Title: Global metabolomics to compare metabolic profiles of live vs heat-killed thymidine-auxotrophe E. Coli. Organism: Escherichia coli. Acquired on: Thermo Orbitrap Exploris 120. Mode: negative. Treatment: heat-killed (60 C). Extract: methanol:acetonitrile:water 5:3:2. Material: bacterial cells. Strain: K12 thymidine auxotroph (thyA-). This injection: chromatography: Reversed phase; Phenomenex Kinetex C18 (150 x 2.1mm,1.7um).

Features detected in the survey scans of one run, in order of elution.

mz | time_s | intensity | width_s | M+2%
169.389 | 204 | 1.1e5 | 3 | -
833.505 | 204 | 1.0e5 | 6 | -
397.235 | 204 | 1.0e5 | 10 | -
666.319 | 204 | 9.2e4 | 3 | -
453.281 | 204 | 7.8e4 | 2 | -
691.529 | 204 | 7.7e4 | 9 | -
752.589 | 205 | 3.8e5 | 31 | -
696.591 | 205 | 3.1e5 | 16 | -
581.434 | 205 | 1.0e5 | 7 | -
523.341 | 205 | 9.1e4 | 3 | -
202.076 | 205 | 8.9e4 | 4 | -
788.498 | 205 | 8.6e4 | 3 | -
584.401 | 205 | 8.1e4 | 4 | -
411.288 | 205 | 7.8e4 | 2 | -
683.548 | 205 | 2.3e5 | 17 | -
110.976 | 205 | 1.2e5 | 19 | -
348.093 | 205 | 1.1e5 | 4 | -
126.905 | 205 | 8.6e4 | 2 | -
750.537 | 205 | 4.2e5 | 4 | -
518.281 | 205 | 1.2e5 | 4 | -
407.061 | 205 | 1.0e5 | 18 | -
150.887 | 205 | 9.7e4 | 6 | -
798.557 | 205 | 8.0e4 | 2 | -
315.254 | 205 | 7.3e4 | 3 | -
97.328 | 205 | 6.0e4 | 4 | -
697.594 | 205 | 5.5e5 | 22 | -
510.390 | 205 | 9.1e4 | 4 | -
180.034 | 205 | 7.9e4 | 3 | -
755.546 | 206 | 1.3e5 | 37 | -
365.284 | 206 | 1.9e5 | 6 | -
135.902 | 206 | 1.2e5 | 15 | -
429.214 | 206 | 9.6e4 | 2 | -
109.016 | 206 | 8.4e4 | 2 | -
822.649 | 206 | 2.9e5 | 20 | -
690.571 | 206 | 2.0e5 | 9 | -
423.145 | 206 | 1.8e5 | 1 | -
169.389 | 206 | 1.1e5 | 2 | -
649.519 | 206 | 7.4e5 | 42 | -
509.384 | 206 | 3.4e5 | 4 | -
689.567 | 206 | 2.8e5 | 19 | -
743.543 | 206 | 1.7e5 | 5 | -
688.564 | 206 | 1.6e5 | 13 | -
715.511 | 206 | 1.2e5 | 11 | -
345.175 | 206 | 1.1e5 | 5 | -
379.083 | 206 | 8.5e4 | 2 | -
718.530 | 206 | 8.2e4 | 1 | -
281.129 | 207 | 1.2e5 | 9 | -
256.236 | 207 | 1.0e5 | 5 | -
829.565 | 207 | 1.0e5 | 4 | -
407.266 | 207 | 9.4e4 | 2 | -
404.141 | 207 | 6.5e4 | 3 | -
708.580 | 207 | 9.4e4 | 2 | -
306.201 | 207 | 8.7e4 | 9 | -
848.594 | 207 | 8.4e4 | 3 | -
415.292 | 207 | 7.7e4 | 5 | -
365.280 | 207 | 4.1e5 | 9 | -
218.941 | 207 | 9.2e4 | 12 | -
705.571 | 208 | 4.4e5 | 34 | -
534.354 | 208 | 1.4e5 | 9 | -
156.945 | 208 | 1.3e5 | 4 | -
817.492 | 208 | 1.1e5 | 9 | -
375.070 | 208 | 1.1e5 | 5 | -
702.538 | 208 | 1.0e5 | 8 | -
315.254 | 208 | 9.8e4 | 3 | -
755.654 | 208 | 9.6e4 | 6 | -
517.261 | 208 | 8.9e4 | 6 | -
579.358 | 208 | 8.2e4 | 3 | -
429.245 | 208 | 7.1e4 | 4 | -
80.401 | 208 | 6.7e4 | 4 | -
277.068 | 208 | 1.3e5 | 15 | -
261.985 | 208 | 1.3e5 | 10 | -
615.371 | 208 | 1.0e5 | 12 | -
277.058 | 208 | 8.7e4 | 7 | -
448.238 | 208 | 6.7e4 | 2 | -
828.568 | 208 | 6.2e4 | 3 | -
511.327 | 208 | 5.7e4 | 2 | -
365.253 | 208 | 3.5e5 | 2 | -
509.386 | 208 | 3.4e5 | 4 | -
127.341 | 208 | 1.6e5 | 8 | -
538.396 | 208 | 1.2e5 | 7 | -
169.389 | 208 | 1.1e5 | 2 | -
75.507 | 208 | 9.6e4 | 41 | -
793.401 | 208 | 8.8e4 | 6 | -
280.047 | 208 | 8.2e4 | 9 | -
769.543 | 208 | 7.5e4 | 2 | -
484.331 | 208 | 7.3e4 | 4 | -
682.545 | 208 | 6.2e5 | 34 | -
524.381 | 208 | 3.9e5 | 39 | -
309.174 | 208 | 1.0e5 | 8 | -
365.237 | 208 | 9.5e4 | 4 | -
313.165 | 208 | 9.1e4 | 3 | -
68.996 | 208 | 8.7e4 | 7 | -
657.462 | 208 | 8.0e4 | 1 | -
631.365 | 208 | 7.7e4 | 4 | -
404.141 | 208 | 7.5e4 | 5 | -
453.281 | 208 | 6.8e4 | 2 | -
587.321 | 208 | 6.3e4 | 2 | -
392.317 | 208 | 5.2e4 | 2 | -
703.591 | 209 | 1.7e5 | 3 | -
518.281 | 209 | 1.3e5 | 2 | -
